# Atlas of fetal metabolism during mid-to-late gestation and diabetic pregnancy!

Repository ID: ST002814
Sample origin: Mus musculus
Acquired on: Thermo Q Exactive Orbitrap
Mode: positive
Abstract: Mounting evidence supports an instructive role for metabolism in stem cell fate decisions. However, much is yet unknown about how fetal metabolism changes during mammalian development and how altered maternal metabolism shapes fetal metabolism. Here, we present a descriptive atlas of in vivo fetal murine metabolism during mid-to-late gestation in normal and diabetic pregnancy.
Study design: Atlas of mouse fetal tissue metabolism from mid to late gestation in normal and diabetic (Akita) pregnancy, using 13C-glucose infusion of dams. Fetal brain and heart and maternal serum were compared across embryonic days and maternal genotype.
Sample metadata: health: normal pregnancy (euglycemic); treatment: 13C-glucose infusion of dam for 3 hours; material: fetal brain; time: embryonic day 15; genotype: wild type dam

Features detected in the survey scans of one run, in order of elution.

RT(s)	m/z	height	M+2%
705	183.975	5.6e3	-
705	223.986	5.5e3	-
705	142.938	4.9e3	-
705	195.974	4.9e3	-
705	306.180	4.3e3	-
708	122.006	3.7e4	-
708	284.196	2.7e4	-
708	209.069	1.9e4	-
708	144.927	1.7e4	-
708	275.090	1.7e4	-
708	297.960	8.2e3	-
708	313.000	7.9e3	-
708	219.983	7.6e3	-
708	180.904	6.7e3	-
708	346.981	5.0e3	-
712	325.160	6.5e4	-
716	257.153	1.1e5	-
716	84.081	2.9e4	-
716	195.065	8.7e3	-
719	146.165	9.7e4	-
719	250.050	8.5e4	-
719	209.074	8.4e4	-
719	267.058	3.3e4	-
719	204.134	3.0e4	-
719	231.069	3.0e4	-
719	266.078	2.9e4	-
719	249.067	2.7e4	-
719	260.171	2.5e4	-
719	363.046	2.3e4	-
719	289.041	1.8e4	-
719	246.139	1.7e4	-
719	345.048	1.3e4	-
719	692.071	1.2e4	-
719	177.054	7.3e3	-
722	84.081	1.1e5	-
722	251.135	9.1e4	16
722	255.097	9.0e4	-
722	226.086	6.8e4	-
722	267.071	5.4e4	-
722	212.065	4.2e4	-
722	229.154	4.1e4	-
722	123.594	3.7e4	-
722	289.053	3.6e4	-
722	399.144	3.0e4	-
722	353.146	2.6e4	-
722	225.052	2.2e4	-
722	377.161	1.7e4	-
722	347.142	1.6e4	-
722	211.072	1.5e4	-
722	380.170	1.2e4	-
722	432.255	1.1e4	-
722	81.018	1.0e4	-
722	159.124	7.4e3	-
722	89.108	7.3e3	-
725	147.119	2.3e5	-
725	147.107	2.3e5	-
725	147.117	1.6e5	-
725	185.068	1.4e5	-
725	147.095	1.3e5	-
725	212.129	1.1e5	-
725	337.181	1.1e5	-
725	210.108	8.1e4	-
725	359.163	7.0e4	-
725	267.112	7.0e4	-
725	337.169	6.7e4	-
725	461.292	6.5e4	-
725	331.164	6.0e4	-
725	413.163	5.7e4	-
725	483.274	4.7e4	-
725	477.270	4.4e4	-
725	340.189	3.9e4	-
725	207.050	2.9e4	-
725	559.268	2.4e4	-
725	130.102	2.4e4	-
725	581.251	2.1e4	-
725	402.164	1.9e4	-
725	247.178	1.9e4	-
725	216.632	1.8e4	-
725	413.177	1.7e4	-
725	380.181	1.7e4	-
725	435.145	1.7e4	-
725	246.221	1.6e4	-
725	225.090	1.6e4	-
725	130.091	1.5e4	-
725	429.141	1.4e4	-
725	505.256	1.4e4	-
725	369.056	1.3e4	-
725	454.195	1.1e4	-
725	249.196	8.6e3	-
725	113.060	6.5e3	-
729	191.102	2.0e5	-
729	315.187	1.6e5	13
729	129.102	1.0e5	-
729	212.136	2.9e4	-
729	212.051	2.6e4	-
729	435.158	2.6e4	-
729	207.092	2.4e4	-
729	277.199	1.9e4	-
729	285.069	1.6e4	-
729	169.071	1.5e4	-
729	186.124	1.3e4	-
729	173.109	1.1e4	-
729	392.287	1.1e4	-
729	399.156	1.0e4	-
729	213.064	9.8e3	-
729	169.087	9.8e3	-
729	244.097	9.7e3	-
732	147.137	8.5e4	-
732	174.124	6.4e4	-
732	317.218	4.2e4	-
732	147.124	4.2e4	-
732	423.182	2.0e4	-
732	112.076	1.9e4	-
732	74.024	1.6e4	-
732	128.071	1.2e4	-
732	421.321	8.4e3	-
735	147.134	1.7e5	-
735	490.165	1.4e5	-
735	490.150	5.0e4	-
735	512.147	4.3e4	-
735	710.076	2.3e4	-
735	185.076	2.2e4	-
735	130.069	1.9e4	-
735	415.210	1.3e4	-
735	118.052	1.1e4	-
738	212.061	1.3e5	-
738	212.013	1.2e5	-
738	212.126	1.0e5	-
738	321.922	7.9e4	-
738	322.135	7.4e4	-
738	73.902	4.5e4	-
738	322.234	3.9e4	-
738	506.128	3.8e4	-
738	385.244	2.5e4	-
738	212.078	2.5e4	-
738	382.200	2.3e4	-
738	262.050	2.3e4	-
738	193.133	1.8e4	-
738	833.207	1.7e4	-
738	827.196	1.5e4	-
738	104.043	1.3e4	-
738	512.131	1.3e4	-
738	154.086	1.1e4	-
738	384.220	1.0e4	-
738	104.059	1.0e4	-
738	84.043	1.0e4	-
741	789.250	2.3e5	-
741	322.012	1.2e5	-
741	212.178	1.2e5	-
741	152.047	9.3e4	-
741	212.105	8.1e4	-
741	811.222	4.6e4	40
741	679.269	4.3e4	-
741	129.017	2.7e4	-
741	492.139	2.5e4	-
741	343.989	2.1e4	-
741	322.152	2.0e4	-
741	463.095	1.5e4	-
741	235.117	9.7e3	-
741	331.001	8.9e3	-
741	202.107	8.4e3	-
744	367.134	2.1e5	-
744	986.194	1.8e5	14
744	276.071	1.7e5	-
744	681.100	1.6e5	15
744	353.118	1.4e5	-
744	79.022	1.4e5	-
744	385.072	1.3e5	-
744	194.045	1.1e5	-
744	256.165	1.1e5	-
744	286.055	1.1e5	-
744	258.060	8.5e4	-
744	981.241	7.0e4	-
744	533.164	6.8e4	-
744	212.055	6.6e4	-
744	213.094	6.3e4	-
744	643.145	6.0e4	-
744	397.108	5.2e4	-
744	136.021	5.0e4	-
744	212.016	4.9e4	-
744	571.120	4.8e4	-
744	212.081	4.6e4	-
744	130.050	3.8e4	-
744	73.352	3.4e4	-
744	876.214	3.3e4	-
744	80.518	3.2e4	-
744	212.074	2.8e4	-
744	240.050	2.6e4	-
744	212.117	2.1e4	-
744	348.072	2.0e4	-
744	400.053	1.8e4	-
744	422.035	1.6e4	-
744	166.050	1.6e4	-
744	84.044	1.5e4	-
744	173.128	1.4e4	-
744	173.092	1.2e4	-
744	122.060	1.1e4	-
744	162.112	1.1e4	-
744	104.099	1.1e4	-
744	689.085	1.1e4	-
744	262.143	1.1e4	-
744	118.072	1.1e4	-
744	188.139	1.0e4	-
744	139.112	9.5e3	-
744	118.120	9.3e3	-
744	83.061	8.3e3	-
744	118.100	8.1e3	-
748	401.049	8.0e4	-
748	687.110	6.6e4	-
748	212.139	2.6e4	-
748	667.104	2.4e4	-
748	442.022	1.9e4	-
748	342.202	1.9e4	-
748	703.075	1.9e4	-
748	459.048	1.7e4	-
748	238.180	1.4e4	-
748	215.102	1.4e4	-
748	145.097	1.0e4	-
748	104.082	9.3e3	-
748	213.016	9.3e3	-
748	153.127	8.7e3	-
748	330.202	8.0e3	-
751	175.059	1.9e5	-
751	175.182	1.4e5	-
751	496.188	7.5e4	-
751	146.980	2.3e4	-
751	382.014	2.1e4	-
751	139.050	1.6e4	-
751	464.017	1.5e4	-
751	316.161	1.4e4	-
751	82.014	9.7e3	-
751	256.175	9.6e3	-
751	117.102	9.0e3	-
751	264.159	8.1e3	-
751	183.098	7.6e3	-
754	175.110	2.1e5	-
754	175.141	1.4e5	-
754	366.040	1.2e5	-
754	175.108	7.4e4	-
754	175.131	5.3e4	-
754	407.054	4.6e4	-
754	518.171	4.1e4	-
754	423.031	2.9e4	-
754	237.196	2.5e4	-
754	464.003	2.0e4	-
754	192.167	1.3e4	-
754	387.069	1.2e4	-
754	171.088	1.1e4	-
754	217.179	8.6e3	-
758	139.018	1.3e5	-
758	212.175	9.9e4	-
758	212.011	9.3e4	-
758	178.129	4.1e4	-
758	388.022	3.1e4	-
758	130.097	3.1e4	-
758	212.109	2.6e4	-
758	253.096	2.5e4	-
758	125.038	2.1e4	-
758	429.036	1.9e4	-
758	73.064	1.4e4	-
758	74.024	1.1e4	-
758	185.117	8.1e3	-
761	158.092	1.7e5	-
761	175.129	8.4e4	-
761	219.108	4.7e4	-
761	175.103	4.1e4	-
761	254.092	3.0e4	-
761	165.067	2.6e4	-
761	349.230	2.5e4	-
761	179.090	1.4e4	-
761	87.079	1.2e4	-
761	175.157	1.1e4	-
761	224.128	1.1e4	-
761	157.108	1.0e4	-
761	235.098	9.6e3	-
764	175.113	1.6e5	-
764	238.114	7.4e4	-
764	219.082	6.7e4	-
764	237.081	3.7e4	-
764	213.074	2.1e4	-
764	212.074	1.4e4	-
764	371.212	1.3e4	-
764	280.162	1.1e4	-
764	317.059	1.0e4	-
764	391.052	9.9e3	-
764	240.112	9.2e3	-
764	235.056	9.1e3	-
764	147.168	8.9e3	-
764	201.159	8.8e3	-
764	295.118	8.6e3	-
764	95.061	8.3e3	-
768	139.018	1.5e5	-
768	175.134	3.9e4	-
768	124.041	2.0e4	-
768	295.077	1.9e4	-
768	212.069	1.3e4	-
768	621.568	1.1e4	-
768	81.018	1.1e4	-
768	243.074	9.0e3	-
768	164.008	8.6e3	-
768	317.046	8.6e3	-
768	158.922	8.3e3	-
768	391.960	7.3e3	-
768	570.997	7.1e3	-
768	128.107	6.9e3	-
768	167.147	6.8e3	-
771	201.973	2.0e4	-
771	179.027	1.1e4	-
771	354.035	7.2e3	-
771	198.007	6.3e3	-
771	216.123	6.0e3	-
771	201.123	5.1e3	-
775	157.028	1.1e4	-
775	239.932	8.7e3	-
775	260.010	7.0e3	-
775	322.909	6.6e3	-
775	180.904	5.8e3	-
778	189.106	3.8e4	-
778	252.163	3.3e4	-
778	218.984	1.9e4	-
778	212.075	1.7e4	-
778	117.066	8.8e3	-
778	206.102	8.2e3	-
778	313.983	7.6e3	-
778	432.886	7.6e3	-
778	210.061	7.5e3	-
778	151.086	6.1e3	-
778	92.071	5.8e3	-
778	225.123	5.8e3	-
778	204.086	5.6e3	-
778	226.180	5.3e3	-
778	215.076	5.3e3	-
781	164.067	2.3e5	16
781	123.040	1.5e5	-
781	189.065	4.8e4	-
781	189.202	4.7e4	-
781	203.006	4.2e4	-
781	180.044	4.0e4	-
781	189.161	3.0e4	-
781	291.068	1.5e4	-
781	242.999	1.5e4	-
781	189.099	1.0e4	-
781	251.096	8.9e3	-
781	332.053	6.7e3	-
781	400.887	6.0e3	-
781	138.066	4.9e3	-
785	142.948	5.5e4	-
785	211.116	4.4e4	-
785	144.113	4.2e4	-
785	275.090	2.6e4	-
785	163.033	2.4e4	-
785	400.222	2.2e4	-
785	217.950	1.8e4	-
785	180.062	1.4e4	-
785	252.130	1.3e4	-
785	233.098	1.1e4	-
785	396.915	9.7e3	-
785	205.004	8.7e3	-
785	280.983	8.2e3	-
785	244.033	7.9e3	-
785	168.044	7.3e3	-
785	336.914	6.9e3	-
785	253.179	6.8e3	-
785	99.056	5.5e3	-
785	196.039	4.5e3	-
788	190.132	7.1e4	-
788	189.205	4.4e4	-
788	189.068	3.5e4	-
788	189.127	3.0e4	-
788	189.147	1.4e4	-
788	221.017	1.2e4	-
788	177.993	1.2e4	-
788	172.108	1.0e4	-
788	189.169	9.8e3	-
788	233.124	9.6e3	-
788	225.020	8.6e3	-
788	148.097	8.4e3	-
788	195.065	8.3e3	-
788	240.998	8.1e3	-
788	198.943	7.7e3	-
788	201.112	6.5e3	-
788	264.159	6.2e3	-
788	244.933	5.0e3	-
788	187.108	4.3e3	-
792	274.056	1.9e4	-
792	197.008	1.8e4	-
792	189.108	1.5e4	-
792	137.980	8.7e3	-
792	123.007	7.2e3	-
792	330.201	6.6e3	-
792	200.164	6.1e3	-
792	178.903	5.8e3	-
792	153.091	5.0e3	-
795	451.118	7.7e4	11
795	473.101	3.2e4	-
795	189.172	7.9e3	-
795	226.107	5.3e3	-
795	370.233	4.9e3	-
799	113.060	5.0e3	-
799	216.159	4.9e3	-
